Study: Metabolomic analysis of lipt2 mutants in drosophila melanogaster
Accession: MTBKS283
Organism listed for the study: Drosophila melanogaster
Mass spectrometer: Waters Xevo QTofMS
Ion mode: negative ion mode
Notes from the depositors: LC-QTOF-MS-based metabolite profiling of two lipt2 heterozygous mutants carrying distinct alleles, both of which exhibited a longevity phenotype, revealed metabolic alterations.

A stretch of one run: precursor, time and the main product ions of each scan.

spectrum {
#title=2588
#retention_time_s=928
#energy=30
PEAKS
253.2162:3855 / 254.2270:682 /
255.2325:741 / 279.2328:3928 /
280.2381:826 / 283.2647:702 /
712.4958:9999 / 713.4998:4502 /
714.5062:2252 / 740.5272:6762 /
741.5237:2925 / 742.5311:702 /
800.5555:1086 / 814.5692:702
}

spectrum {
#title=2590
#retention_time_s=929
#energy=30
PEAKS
112.9878:1069 / 253.2174:3359 /
255.2395:744 / 279.2347:3855 /
283.2664:1091 / 712.4983:9999 /
713.5012:4399 / 714.5101:1503 /
715.5115:655 / 740.5287:6640 /
741.5350:3481 / 742.5347:1018 /
800.5516:1099 / 814.5545:1091
}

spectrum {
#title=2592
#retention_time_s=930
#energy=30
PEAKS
112.9862:2549 / 253.2166:3984 /
254.2235:1371 / 255.2306:1681 /
279.2346:5449 / 283.2644:1814 /
459.3230:1238 / 712.4938:9613 /
713.4996:4379 / 714.5135:1725 /
740.5316:9999 / 741.5378:3820 /
742.5226:1150 / 800.5455:1588
}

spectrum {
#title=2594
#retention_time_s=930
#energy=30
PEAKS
112.9847:2411 / 253.2216:3144 /
255.2328:1963 / 279.2334:9999 /
280.2404:2242 / 283.2648:1907 /
712.4946:6782 / 713.4949:2242 /
738.5126:8144 / 739.5174:4035 /
740.5258:7914 / 741.5270:2834 /
766.5411:6523 / 767.5536:3589
}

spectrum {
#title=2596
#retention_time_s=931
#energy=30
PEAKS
112.9860:757 / 279.2343:6313 /
280.2381:1701 / 283.2709:822 /
712.4933:1665 / 713.5022:851 /
738.5157:9999 / 739.5174:4963 /
740.5274:2700 / 766.5439:5302 /
767.5520:2973 / 768.5397:951 /
826.5745:929 / 840.5923:779
}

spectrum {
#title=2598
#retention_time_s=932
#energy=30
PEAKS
255.2349:561 / 279.2319:6074 /
280.2396:1423 / 283.2686:525 /
712.4994:839 / 738.5129:9999 /
739.5159:4711 / 740.5248:1628 /
741.5320:568 / 766.5451:4409 /
767.5487:2115 / 768.5516:579 /
826.5682:695 / 840.5878:642
}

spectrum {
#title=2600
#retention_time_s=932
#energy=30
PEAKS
279.2350:5810 / 280.2368:1284 /
283.2634:747 / 476.2817:466 /
712.5016:521 / 738.5164:9999 /
739.5211:4814 / 740.5252:1722 /
741.5334:631 / 766.5497:4470 /
767.5439:2097 / 768.5545:600 /
826.5676:892 / 840.5881:659
}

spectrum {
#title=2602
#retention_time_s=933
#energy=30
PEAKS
112.9851:560 / 255.2320:623 /
279.2306:4738 / 280.2376:1100 /
283.2620:738 / 712.5161:563 /
738.5120:9999 / 739.5131:4160 /
740.5163:1394 / 766.5433:4345 /
767.5463:2076 / 768.5484:492 /
826.5531:821 / 840.5920:615
}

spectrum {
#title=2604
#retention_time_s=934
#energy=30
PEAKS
100.9346:921 / 112.9850:1106 /
255.2349:872 / 279.2350:4160 /
280.2352:886 / 283.2616:799 /
459.3242:786 / 659.5134:640 /
738.5146:9999 / 739.5195:4846 /
740.5182:1531 / 766.5441:4838 /
767.5457:1820 / 826.5748:812
}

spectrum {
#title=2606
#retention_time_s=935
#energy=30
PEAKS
59.0122:1256 / 100.9342:1675 /
112.9854:2435 / 255.2326:1369 /
279.2336:5541 / 280.2384:1027 /
283.2697:1332 / 459.3362:2016 /
738.5095:9999 / 739.5208:4843 /
740.5286:1826 / 766.5375:4563 /
767.5542:1664 / 826.5718:1141
}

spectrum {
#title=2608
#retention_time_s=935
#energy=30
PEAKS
100.9322:4719 / 112.9851:4589 /
253.2155:2837 / 255.2334:2754 /
279.2330:5136 / 283.2594:2147 /
459.3331:3374 / 688.5093:3835 /
689.4946:2301 / 716.5316:2553 /
738.5146:9999 / 739.5187:5190 /
766.5426:5444 / 767.5302:2722
}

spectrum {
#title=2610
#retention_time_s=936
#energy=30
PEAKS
112.9847:4111 / 253.2180:6825 /
255.2322:4697 / 279.2314:3376 /
283.2587:3349 / 459.3305:2788 /
688.4959:9828 / 689.5088:3645 /
690.5182:2408 / 716.5248:9999 /
717.5352:4589 / 738.5101:4514 /
739.5192:2422 / 766.5558:2422
}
